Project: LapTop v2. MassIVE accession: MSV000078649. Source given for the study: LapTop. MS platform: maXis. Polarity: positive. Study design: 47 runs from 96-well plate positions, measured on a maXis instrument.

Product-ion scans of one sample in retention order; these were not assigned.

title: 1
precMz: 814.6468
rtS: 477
ions:
  135.0070: 655
  138.0929: 655
  147.1203: 569
  233.0675: 559
  277.1538: 645
  318.1848: 591
  335.1984: 762
  355.2365: 623
  379.3300: 613
  433.2140: 613
  471.3254: 720
  504.3305: 720
  533.2897: 741
  582.3910: 634
  751.5267: 720
  811.0011: 677
  811.4476: 709
  811.5591: 999
  812.5334: 762
  812.5786: 838
  812.8079: 870
  813.0638: 741

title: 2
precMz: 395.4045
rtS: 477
ions:
  95.0839: 354
  105.0697: 750
  107.0854: 199
  117.0701: 639
  119.0833: 213
  129.0697: 539
  131.0868: 437
  133.1007: 683
  135.1130: 249
  143.0847: 277
  145.1006: 999
  147.1174: 429
  157.1008: 376
  159.1157: 681
  161.1367: 293
  169.1008: 194
  185.1295: 462
  187.1479: 246
  199.1482: 249
  201.1650: 208
  213.1577: 241
  214.1697: 232

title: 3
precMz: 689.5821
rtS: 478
ions:
  195.0641: 215
  205.0766: 219
  226.9514: 263
  267.1189: 633
  337.2183: 211
  349.1906: 231
  361.2385: 876
  375.2354: 263
  391.2402: 279
  403.2490: 215
  409.2590: 219
  431.2666: 247
  460.7308: 211
  477.3406: 211
  626.5112: 239
  628.4788: 239
  674.2858: 243
  685.4442: 386
  686.4788: 482
  687.2567: 339
  687.4822: 999
  687.9674: 215

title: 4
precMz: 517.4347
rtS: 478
ions:
  128.0608: 51
  235.1371: 73
  261.1469: 999
  262.1484: 258
  515.3740: 77

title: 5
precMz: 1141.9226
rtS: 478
ions:
  153.0963: 542
  212.8954: 552
  250.1389: 605
  265.9621: 638
  337.0284: 638
  337.2037: 754
  352.3600: 584
  361.1816: 574
  369.2811: 521
  417.2508: 542
  534.3784: 680
  560.2283: 521
  581.8822: 521
  603.4141: 531
  614.4154: 542
  617.4395: 605
  633.4445: 999
  660.4818: 542
  683.4044: 531
  1137.8032: 722
  1137.8767: 627
  1139.7965: 691

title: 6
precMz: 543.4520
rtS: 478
ions:
  98.9719: 124
  133.0846: 124
  137.0968: 130
  151.0732: 187
  161.0181: 130
  173.1301: 132
  214.0256: 127
  261.1457: 999
  262.1469: 354
  263.1447: 132
  291.1933: 135
  337.1087: 132
  365.1314: 147
  372.3215: 124
  375.2780: 127
  414.2302: 147
  424.3485: 144
  437.4167: 150
  463.3510: 124
  479.3937: 158
  540.4520: 124
  541.3981: 176

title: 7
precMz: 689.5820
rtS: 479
ions:
  149.1069: 233
  173.1324: 229
  223.1070: 242
  242.1149: 246
  267.1188: 449
  285.1572: 229
  295.1834: 229
  325.1710: 268
  361.2322: 999
  379.2247: 238
  415.2133: 242
  419.2303: 260
  421.2649: 246
  503.2906: 229
  585.8887: 238
  621.4500: 260
  654.8005: 242
  671.4350: 334
  681.5592: 277
  685.4794: 251
  686.4678: 233
  687.4895: 941

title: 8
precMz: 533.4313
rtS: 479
ions:
  105.0731: 309
  109.1022: 296
  131.0664: 316
  135.1154: 296
  138.0973: 342
  223.1565: 335
  249.1104: 999
  260.7757: 361
  265.9681: 309
  277.1385: 447
  279.2014: 316
  280.1514: 322
  306.1270: 296
  331.9147: 388
  335.2455: 316
  366.7742: 342
  383.0059: 348
  406.2148: 302
  489.4021: 296
  515.3445: 348
  530.4304: 342
  531.3713: 644

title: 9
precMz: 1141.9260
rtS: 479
ions:
  226.9520: 784
  227.9527: 506
  321.2064: 350
  351.1772: 350
  387.0522: 392
  404.9092: 350
  415.2946: 385
  534.9339: 407
  545.3647: 371
  607.4596: 350
  618.4294: 357
  629.4326: 385
  629.5202: 435
  631.4167: 506
  633.4260: 399
  633.4708: 364
  659.4473: 556
  772.4664: 371
  1073.3412: 549
  1137.7917: 435
  1138.7168: 421
  1139.7917: 999

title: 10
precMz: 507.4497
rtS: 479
ions:
  103.0568: 97
  107.9876: 97
  111.0822: 108
  123.1136: 106
  149.0851: 95
  163.1190: 132
  176.1888: 85
  177.0873: 111
  201.0581: 108
  209.1199: 93
  211.0942: 119
  222.9456: 106
  223.1288: 999
  224.1357: 208
  224.1676: 119
  283.7620: 85
  339.1303: 93
  444.3099: 89
  444.3513: 97
  466.3386: 89
  480.8308: 95
  505.3868: 230

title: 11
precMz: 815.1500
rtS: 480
ions:
  173.1063: 197
  191.0602: 215
  226.9479: 197
  249.1488: 201
  310.2112: 201
  332.1973: 193
  561.3058: 292
  677.4976: 201
  748.5443: 270
  749.5222: 270
  771.6099: 197
  786.5378: 244
  794.5101: 208
  811.4934: 241
  811.5479: 416
  811.6050: 226
  812.5394: 332
  812.6024: 266
  813.0123: 204
  813.1803: 215
  813.5366: 645
  813.5778: 999

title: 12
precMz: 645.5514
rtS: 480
ions:
  129.9848: 312
  192.0506: 272
  209.1108: 312
  223.2601: 292
  239.1271: 446
  255.1573: 333
  303.1208: 277
  307.1606: 282
  317.1722: 297
  347.2176: 364
  349.7991: 297
  361.2056: 379
  363.2099: 410
  365.2264: 435
  371.8254: 384
  391.2370: 533
  391.2788: 374
  411.3521: 333
  434.9731: 328
  582.4107: 307
  642.4581: 564
  643.4727: 999

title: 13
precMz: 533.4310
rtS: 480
ions:
  219.1050: 392
  223.1330: 446
  226.9476: 354
  232.0992: 338
  249.1199: 507
  254.1102: 346
  261.1511: 461
  265.1376: 369
  281.1380: 354
  285.1601: 408
  313.0893: 461
  317.2054: 346
  347.8085: 331
  408.0838: 331
  414.1276: 338
  449.9894: 338
  485.3711: 523
  503.9724: 338
  516.3372: 408
  530.3710: 331
  531.3573: 999
  531.3959: 961

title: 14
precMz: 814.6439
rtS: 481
ions:
  144.0820: 578
  205.9510: 610
  226.9453: 726
  265.9547: 631
  347.9234: 620
  373.1994: 589
  401.2486: 568
  413.4601: 631
  429.2769: 578
  589.3824: 589
  694.7188: 652
  772.8518: 641
  786.5144: 778
  794.9042: 578
  806.6537: 610
  810.5670: 936
  810.8442: 799
  811.1443: 694
  811.5851: 894
  811.6220: 999
  812.5436: 820
  812.5923: 810

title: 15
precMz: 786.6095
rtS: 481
ions:
  184.0773: 459
  226.9566: 751
  365.1320: 408
  366.1395: 408
  417.2169: 401
  427.3345: 408
  503.2970: 430
  545.3637: 540
  546.3905: 598
  701.4334: 416
  717.4848: 445
  720.6173: 423
  722.9466: 481
  727.4771: 401
  753.0074: 408
  759.6301: 423
  760.4908: 430
  762.0929: 423
  782.5729: 481
  783.5389: 999
  784.4595: 634
  784.5264: 664

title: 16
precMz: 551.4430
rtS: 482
ions:
  169.0483: 225
  173.9413: 186
  177.0471: 208
  239.1195: 999
  257.0951: 212
  257.2365: 190
  267.1490: 238
  270.2424: 195
  273.1465: 212
  281.1210: 229
  313.2701: 381
  401.2629: 203
  416.3557: 203
  466.3972: 251
  516.2596: 208
  522.3273: 212
  547.3218: 208
  547.8084: 220
  548.4001: 307
  549.3542: 246
  549.4014: 324
  549.4636: 316

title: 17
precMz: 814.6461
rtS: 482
ions:
  84.0984: 366
  161.0022: 424
  184.0878: 388
  226.9517: 539
  307.1504: 366
  433.2449: 374
  477.3560: 424
  484.3765: 388
  631.4805: 424
  632.4854: 366
  636.6129: 410
  645.4185: 366
  670.9819: 402
  717.6194: 467
  749.3766: 388
  755.7100: 417
  786.5402: 510
  811.5402: 640
  811.5643: 762
  811.5839: 524
  812.5773: 999
  812.6326: 805

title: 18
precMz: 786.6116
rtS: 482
ions:
  166.0881: 456
  184.0770: 646
  226.9497: 749
  306.1330: 500
  333.1973: 629
  365.1323: 689
  391.2247: 482
  416.0109: 456
  421.1860: 465
  503.2899: 560
  517.4486: 474
  539.8508: 448
  689.4500: 543
  719.4904: 672
  750.1606: 474
  755.9888: 465
  782.5886: 465
  783.5439: 913
  783.8572: 500
  784.5276: 999
  784.5665: 680
  784.9678: 474

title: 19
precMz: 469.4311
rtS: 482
ions:
  48.0274: 700
  105.0687: 816
  114.0333: 883
  146.8544: 583
  163.1109: 883
  172.8546: 799
  217.1135: 516
  265.3320: 500
  291.1784: 733
  312.3328: 549
  313.2296: 599
  335.2295: 766
  351.1164: 649
  366.2515: 716
  366.9521: 999
  419.4167: 583
  421.3003: 466
  425.3589: 633
  453.2681: 733
  463.3916: 483
  464.1024: 733
  467.3610: 516

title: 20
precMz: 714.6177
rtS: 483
ions:
  94.0633: 87
  95.0740: 78
  96.0814: 54
  119.0878: 72
  121.0987: 64
  147.1174: 62
  249.1485: 67
  250.2526: 116
  262.2525: 999
  263.2542: 176
  264.2552: 57
  280.2604: 274
  281.2603: 58
  319.1920: 58
  433.2139: 57
  516.4721: 245
  517.4785: 59
  518.4862: 66
  534.4918: 231
  535.4988: 74
  535.5137: 76
  536.4910: 66

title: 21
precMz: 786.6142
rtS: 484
ions:
  226.9546: 384
  251.1236: 269
  365.1353: 873
  365.1836: 296
  366.1356: 379
  386.9069: 280
  421.2561: 269
  447.3463: 269
  455.8382: 291
  473.3075: 274
  513.3820: 263
  519.4917: 269
  535.8304: 346
  589.4310: 412
  777.4363: 302
  782.5204: 296
  783.0632: 318
  783.2190: 324
  783.5362: 999
  784.4791: 296
  784.5464: 604
  785.0343: 390

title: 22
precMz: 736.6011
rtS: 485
ions:
  147.1176: 371
  158.9654: 347
  165.0932: 335
  199.1604: 353
  203.1076: 335
  226.9496: 500
  293.1703: 359
  320.2582: 384
  323.1852: 384
  333.1621: 335
  373.3039: 390
  442.0572: 371
  477.2636: 445
  482.3014: 999
  485.2996: 335
  618.4828: 371
  663.4518: 426
  677.4824: 408
  732.5162: 341
  733.5135: 603
  734.4876: 554
  734.5823: 390

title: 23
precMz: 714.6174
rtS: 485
ions:
  245.2237: 173
  250.2506: 235
  251.2529: 128
  262.2532: 999
  263.2553: 296
  273.2558: 100
  280.2636: 144
  333.1584: 104
  347.1790: 80
  361.2061: 104
  431.2014: 90
  431.2719: 83
  443.3081: 95
  461.3705: 73
  516.4716: 271
  518.4933: 123
  534.4853: 120
  535.5132: 73
  632.4073: 78
  710.5786: 80
  711.5178: 86
  712.4905: 95

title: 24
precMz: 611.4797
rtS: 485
ions:
  99.0430: 194
  148.1203: 179
  173.1298: 179
  217.0908: 201
  249.1457: 228
  261.1227: 190
  265.1451: 246
  283.2866: 198
  319.2244: 220
  331.2158: 194
  357.2055: 186
  474.2930: 205
  530.4120: 205
  591.5096: 239
  597.3080: 239
  608.4589: 761
  608.7563: 649
  608.9063: 209
  609.0862: 884
  609.4239: 999
  609.5667: 291
  609.7523: 895

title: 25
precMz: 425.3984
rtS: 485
ions:
  95.0857: 999
  107.0823: 444
  133.1073: 578
  137.1502: 489
  143.0602: 666
  143.0887: 466
  149.0972: 555
  154.9965: 477
  157.1055: 599
  158.9629: 500
  161.1062: 489
  163.1088: 522
  171.1167: 633
  175.1086: 555
  215.1876: 444
  223.7689: 555
  234.1430: 511
  253.2017: 489
  254.7197: 455
  256.0161: 511
  301.2099: 933
  373.0964: 477

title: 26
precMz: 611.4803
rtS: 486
ions:
  127.8494: 160
  155.1825: 150
  200.9429: 163
  334.1252: 144
  357.2106: 174
  360.2363: 160
  442.3256: 155
  476.3926: 192
  551.3215: 147
  591.8977: 144
  603.9001: 166
  607.8921: 152
  608.1971: 144
  608.4449: 267
  608.7527: 927
  608.9208: 192
  609.0891: 999
  609.3730: 299
  609.4267: 807
  609.7511: 467

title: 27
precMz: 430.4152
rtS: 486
ions:
  105.0711: 389
  107.0845: 407
  117.0704: 472
  121.1002: 349
  143.0833: 353
  145.1027: 665
  155.0851: 309
  157.1042: 516
  159.1147: 440
  160.0949: 327
  163.1079: 323
  171.1182: 436
  173.1322: 320
  175.1128: 999
  187.1463: 313
  201.1269: 407
  215.1484: 327
  219.2088: 313
  239.1843: 363
  331.3226: 392
  411.3646: 454
  412.3634: 483

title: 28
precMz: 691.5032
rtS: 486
ions:
  159.0785: 325
  177.0911: 341
  205.0888: 329
  215.0743: 349
  223.1043: 317
  233.0839: 686
  251.0900: 950
  252.0887: 406
  269.1070: 349
  279.0823: 280
  347.2066: 276
  361.2332: 361
  409.2646: 414
  431.2677: 463
  433.2128: 276
  433.2519: 435
  508.3685: 292
  520.2902: 309
  632.4331: 313
  688.4765: 451
  689.4761: 999
  689.5128: 767

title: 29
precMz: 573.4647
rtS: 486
ions:
  110.1079: 109
  130.0102: 105
  147.0841: 109
  157.0983: 97
  169.1035: 97
  171.1161: 111
  175.1113: 97
  261.1263: 107
  263.9165: 103
  277.1390: 143
  299.1742: 109
  309.1201: 103
  315.1509: 176
  316.1584: 97
  317.1692: 999
  318.1759: 159
  343.2263: 93
  365.1316: 87
  431.3072: 93
  515.4538: 87
  558.5636: 101
  571.4140: 248

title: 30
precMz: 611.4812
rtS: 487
ions:
  608.7534: 999
  609.0829: 946
  609.4220: 968
  609.7587: 416

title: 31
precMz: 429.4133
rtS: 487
ions:
  95.0871: 473
  105.0716: 283
  107.0501: 254
  117.0685: 262
  119.0841: 473
  131.0847: 460
  133.1019: 309
  145.1029: 291
  147.1171: 238
  149.1309: 256
  161.1311: 262
  171.1158: 225
  173.1322: 238
  175.1134: 357
  177.1252: 230
  201.1296: 338
  211.1490: 270
  215.1457: 243
  229.1963: 235
  393.3530: 301
  411.3617: 999
  412.3687: 296

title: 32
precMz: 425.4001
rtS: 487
ions:
  95.0859: 548
  97.0642: 698
  100.9462: 526
  117.0681: 537
  131.0871: 860
  135.1225: 644
  147.0816: 602
  149.0935: 999
  149.1330: 580
  156.9612: 655
  159.1111: 741
  161.1280: 537
  163.1103: 827
  173.0987: 569
  174.0891: 537
  174.9980: 537
  175.1154: 763
  202.8331: 537
  257.1920: 548
  297.2133: 559
  338.8416: 580
  411.3631: 999

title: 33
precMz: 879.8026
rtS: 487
ions:
  151.1196: 53
  227.1342: 48
  295.1053: 48
  323.1772: 52
  336.7364: 52
  442.8777: 51
  451.3536: 999
  452.3567: 360
  452.4197: 60
  453.3591: 183
  469.3654: 171
  470.3661: 104
  517.3651: 49
  567.3391: 50
  629.4082: 57
  809.5940: 48
  815.6190: 49
  875.6057: 56
  875.6439: 50
  876.6042: 65
  877.6025: 168
  877.6520: 89

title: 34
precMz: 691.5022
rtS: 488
ions:
  159.0779: 237
  177.0967: 174
  187.0764: 279
  189.0957: 168
  205.0847: 483
  223.0955: 205
  233.0844: 542
  235.1577: 168
  251.0899: 999
  269.0971: 321
  325.1635: 158
  431.2809: 283
  459.2696: 295
  460.2806: 160
  572.3994: 168
  631.4131: 459
  632.4292: 231
  687.4913: 217
  688.5103: 227
  689.4791: 544
  689.4960: 590
  691.4994: 501

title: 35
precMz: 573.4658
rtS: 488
ions:
  317.1721: 999
  318.1774: 158
  319.1830: 72
  571.4391: 41

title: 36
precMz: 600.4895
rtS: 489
ions:
  115.1103: 259
  173.1548: 543
  185.1379: 257
  197.0800: 164
  214.1577: 282
  231.1979: 179
  261.1718: 201
  317.1729: 856
  318.1736: 284
  330.2543: 151
  345.2024: 999
  346.2114: 274
  347.1683: 154
  347.1979: 176
  365.1400: 166
  371.2393: 304
  387.2757: 352
  486.3616: 199
  487.3182: 159
  561.4009: 191
  597.4310: 184
  598.4418: 231

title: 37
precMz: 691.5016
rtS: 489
ions:
  131.0841: 312
  149.0567: 266
  161.0951: 255
  187.0738: 457
  189.1002: 376
  205.0863: 730
  233.0795: 514
  251.0908: 999
  269.1052: 291
  361.2333: 305
  405.2592: 283
  407.2455: 361
  409.2544: 273
  431.2800: 259
  459.2747: 312
  460.3164: 245
  577.3505: 312
  611.4167: 245
  631.4199: 340
  688.4993: 425
  689.4652: 808
  689.8657: 283

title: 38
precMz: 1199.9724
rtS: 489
ions:
  123.0365: 373
  158.9731: 357
  177.0559: 412
  192.8264: 373
  197.9715: 365
  226.9461: 753
  266.9586: 412
  317.1674: 460
  362.1584: 436
  430.9192: 397
  443.1915: 389
  513.3608: 373
  584.0859: 357
  661.4434: 373
  675.4790: 404
  690.3932: 404
  716.2703: 365
  782.9540: 381
  802.4993: 404
  1006.4840: 365
  1073.6163: 404
  1197.8325: 999

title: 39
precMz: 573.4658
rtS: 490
ions:
  315.1589: 45
  317.1722: 999
  318.1761: 194
  319.1872: 66
  571.4407: 61

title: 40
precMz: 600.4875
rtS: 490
ions:
  158.9681: 144
  173.1519: 224
  214.1537: 120
  231.1870: 135
  275.1200: 92
  311.2108: 103
  311.2376: 117
  315.1524: 108
  317.1725: 999
  318.1736: 123
  319.1789: 165
  343.2182: 108
  345.2022: 643
  346.2079: 237
  371.2364: 91
  411.3643: 95
  469.3271: 110
  487.3279: 101
  543.3762: 119
  543.4124: 120
  597.4205: 243
  598.4713: 98

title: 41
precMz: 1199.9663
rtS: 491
ions:
  116.9918: 848
  184.0429: 666
  210.1221: 924
  226.9586: 697
  259.1762: 787
  283.1063: 878
  362.9312: 712
  434.2078: 727
  435.3024: 697
  481.2198: 712
  498.9379: 712
  528.9451: 908
  563.3864: 818
  573.4086: 772
  606.3241: 772
  617.4351: 681
  669.3790: 681
  692.0037: 742
  844.1491: 712
  996.5870: 712
  1197.8412: 848
  1197.8904: 999

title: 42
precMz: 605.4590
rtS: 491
ions:
  151.0702: 227
  179.0694: 360
  189.0514: 274
  221.1562: 240
  225.0770: 999
  226.0703: 382
  234.2925: 240
  306.2180: 249
  311.8460: 257
  319.1772: 283
  347.1832: 407
  347.2130: 291
  433.2590: 304
  469.3317: 253
  489.3203: 283
  493.2791: 296
  494.2923: 321
  545.3760: 309
  545.4539: 266
  561.3680: 249
  602.4478: 416
  603.4310: 707

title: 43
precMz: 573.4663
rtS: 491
ions:
  315.1596: 45
  317.1726: 999
  318.1738: 232
  319.1877: 108
  571.4414: 124

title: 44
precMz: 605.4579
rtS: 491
ions:
  151.0751: 652
  161.0606: 298
  179.0660: 686
  189.0504: 305
  197.0747: 309
  205.1221: 332
  207.0647: 840
  208.0976: 245
  225.0805: 999
  347.2172: 305
  428.7923: 230
  433.2535: 290
  493.2758: 825
  494.2909: 241
  544.3397: 215
  545.3760: 550
  546.3839: 366
  561.1229: 215
  602.4421: 215
  602.5479: 328
  603.4039: 501
  603.4460: 652

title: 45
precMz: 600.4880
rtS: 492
ions:
  115.1107: 54
  173.1529: 62
  225.0745: 68
  261.1102: 82
  269.1374: 52
  304.1266: 48
  317.1718: 999
  318.1770: 163
  319.1780: 146
  320.2716: 50
  341.1919: 46
  343.1876: 84
  345.2124: 68
  347.2149: 56
  365.1417: 49
  398.3185: 46
  429.2848: 76
  443.2962: 46
  545.3760: 46
  596.8972: 106
  597.4122: 216
  598.4382: 56

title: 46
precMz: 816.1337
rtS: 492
ions:
  812.5427: 41
  812.5805: 42
  813.5515: 51
  814.5704: 999

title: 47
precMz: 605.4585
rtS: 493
ions:
  133.0648: 542
  161.0564: 815
  161.0987: 196
  179.0694: 417
  189.0546: 264
  197.9771: 233
  207.0675: 748
  225.0772: 463
  251.1305: 181
  299.1446: 202
  320.1545: 236
  321.1683: 236
  322.1602: 248
  347.2153: 227
  433.2517: 218
  434.2646: 211
  493.2782: 224
  537.4001: 221
  545.3848: 999
  546.3785: 374
  602.4370: 242
  603.4243: 947

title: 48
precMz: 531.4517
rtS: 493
ions:
  134.0428: 54
  147.1154: 43
  190.1764: 45
  219.0202: 44
  220.8102: 51
  235.1332: 49
  249.1482: 46
  253.0406: 47
  261.1527: 63
  262.1608: 56
  264.1457: 48
  265.1486: 54
  275.1625: 999
  276.1628: 85
  277.1649: 77
  298.9091: 46
  349.2870: 44
  379.3103: 43
  457.3392: 49
  529.3653: 45
  529.3934: 74
  529.4578: 50

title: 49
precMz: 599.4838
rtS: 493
ions:
  109.0608: 50
  139.1135: 45
  159.1189: 48
  167.1337: 50
  173.1509: 50
  186.1503: 45
  219.1027: 51
  225.1306: 50
  249.1020: 45
  277.1752: 47
  311.7756: 46
  315.1509: 62
  317.1736: 999
  318.1775: 284
  319.1848: 56
  341.1694: 137
  343.1862: 61
  344.1883: 50
  345.1947: 62
  596.3969: 131
  596.9063: 116
  597.4092: 95

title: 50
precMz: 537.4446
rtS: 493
ions:
  109.0692: 250
  131.0074: 285
  181.0177: 232
  236.0855: 209
  275.1528: 221
  279.1519: 221
  280.2693: 250
  285.1841: 261
  329.2034: 250
  352.0799: 244
  365.1350: 221
  403.2947: 285
  438.3485: 273
  450.7081: 238
  469.3498: 285
  470.3757: 314
  471.3708: 384
  478.4448: 244
  507.5291: 354
  517.3875: 227
  534.3982: 238
  535.3953: 999

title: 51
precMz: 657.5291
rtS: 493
ions:
  261.1463: 189
  317.1812: 197
  337.2473: 142
  345.2516: 195
  347.2068: 210
  359.2152: 166
  365.7395: 150
  375.2090: 171
  375.3064: 166
  383.2203: 171
  399.2067: 563
  401.2274: 999
  402.2358: 626
  404.2563: 231
  515.3541: 155
  604.4791: 174
  624.9291: 142
  654.4449: 158
  654.9436: 145
  655.4397: 523
  655.4746: 471
  655.5430: 205

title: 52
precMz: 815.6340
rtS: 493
ions:
  249.1029: 329
  317.1851: 335
  352.8976: 323
  353.1815: 377
  357.2028: 377
  365.1378: 461
  430.8989: 341
  561.3458: 389
  573.4075: 796
  574.4113: 353
  575.4273: 329
  748.5526: 419
  749.4560: 443
  786.5412: 359
  807.3735: 443
  811.7301: 341
  812.0530: 503
  812.5717: 670
  813.4393: 467
  813.5088: 999
  813.5767: 885
  814.0275: 425

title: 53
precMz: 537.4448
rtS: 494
ions:
  115.0746: 265
  144.0825: 232
  144.9382: 215
  184.8827: 259
  197.9770: 232
  208.1291: 276
  219.1586: 265
  226.9531: 270
  237.1285: 215
  251.1314: 315
  254.2440: 226
  255.0945: 298
  265.9605: 210
  337.1158: 248
  410.8413: 232
  415.9275: 221
  471.3752: 447
  472.3790: 232
  497.3442: 270
  533.2800: 243
  535.3467: 370
  535.3987: 999

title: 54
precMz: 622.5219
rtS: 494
ions:
  129.9897: 314
  151.1122: 232
  156.0879: 278
  158.9680: 252
  175.0269: 247
  188.0662: 299
  215.0974: 283
  225.1067: 247
  261.1518: 237
  263.1932: 257
  291.9911: 263
  317.1701: 360
  317.2240: 237
  331.1529: 257
  334.1758: 252
  335.1800: 597
  336.1882: 628
  343.1818: 294
  589.4228: 268
  619.4550: 999
  619.5520: 242
  620.4502: 824

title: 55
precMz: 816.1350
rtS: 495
ions:
  158.9680: 40
  226.9570: 55
  337.1122: 43
  421.2408: 52
  573.4067: 51
  811.9227: 44
  811.9803: 44
  812.5562: 70
  812.6191: 52
  813.5754: 122
  814.5693: 999

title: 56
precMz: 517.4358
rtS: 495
ions:
  125.8646: 53
  233.1152: 999
  234.1173: 146
  235.1261: 94
  261.1502: 83
  262.1839: 44
  515.4105: 66

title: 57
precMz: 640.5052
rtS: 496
ions:
  109.1021: 401
  149.0995: 375
  190.0718: 348
  209.0746: 513
  226.9509: 407
  255.1163: 348
  312.2843: 473
  352.2099: 329
  381.2213: 447
  401.2279: 480
  412.3655: 329
  435.3137: 329
  509.3755: 362
  573.4044: 381
  575.3589: 999
  577.4303: 375
  611.4272: 565
  637.4833: 789
  638.4435: 644
  638.5055: 342
  638.5200: 381
  638.5909: 335

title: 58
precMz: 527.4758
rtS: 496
ions:
  123.1113: 586
  158.9577: 586
  184.8850: 479
  228.9624: 599
  229.0888: 493
  233.1154: 519
  247.1376: 559
  261.0324: 493
  261.1449: 493
  273.1473: 559
  285.1823: 493
  286.3133: 586
  303.1384: 533
  321.0386: 546
  350.2533: 493
  356.1731: 572
  450.4117: 519
  458.3169: 533
  471.3284: 493
  473.0569: 613
  488.3333: 572
  525.3932: 999

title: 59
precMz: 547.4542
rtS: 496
ions:
  55.0104: 286
  156.9832: 260
  196.1148: 234
  205.0932: 244
  207.0943: 229
  249.1235: 224
  259.0286: 224
  261.1044: 317
  261.1453: 999
  265.1254: 234
  270.2430: 234
  289.1761: 401
  291.1867: 307
  299.3523: 219
  329.2172: 213
  349.2232: 239
  350.0524: 213
  383.1807: 239
  463.3242: 219
  479.3882: 219
  545.4169: 905
  545.9011: 234

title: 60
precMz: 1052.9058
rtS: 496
ions:
  197.9683: 45
  226.9486: 57
  266.9514: 44
  497.2863: 67
  537.3926: 999
  538.3976: 382
  539.3984: 155
  729.4598: 50
  1049.6646: 41
  1049.7239: 49
  1050.7130: 60

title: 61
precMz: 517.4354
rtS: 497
ions:
  119.0330: 50
  179.1177: 46
  203.1615: 40
  233.1151: 999
  233.9636: 41
  234.1183: 214
  235.0934: 46
  235.1288: 130
  259.1248: 57
  308.2602: 40
  514.9522: 54
  515.2546: 42
  515.3550: 69

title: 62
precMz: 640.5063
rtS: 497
ions:
  127.9729: 306
  167.1103: 545
  209.0803: 515
  210.0959: 319
  361.1909: 484
  379.7712: 380
  385.1913: 337
  385.2362: 306
  401.2234: 331
  518.3648: 319
  537.3908: 668
  575.3915: 319
  576.3641: 429
  604.4691: 313
  623.0662: 386
  637.4553: 809
  637.9181: 362
  637.9620: 325
  638.1670: 337
  638.4377: 999
  638.5364: 362
  638.9357: 478

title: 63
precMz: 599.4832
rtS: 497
ions:
  126.1238: 49
  141.0717: 49
  193.1191: 56
  194.0792: 50
  215.1790: 52
  226.9452: 75
  241.0889: 56
  301.1445: 51
  315.1555: 76
  316.1573: 94
  317.1728: 999
  318.1750: 201
  319.1837: 100
  320.2001: 77
  345.2014: 86
  346.2066: 67
  347.2282: 57
  461.7725: 56
  506.3514: 59
  596.4559: 85
  597.4109: 123
  597.4416: 94
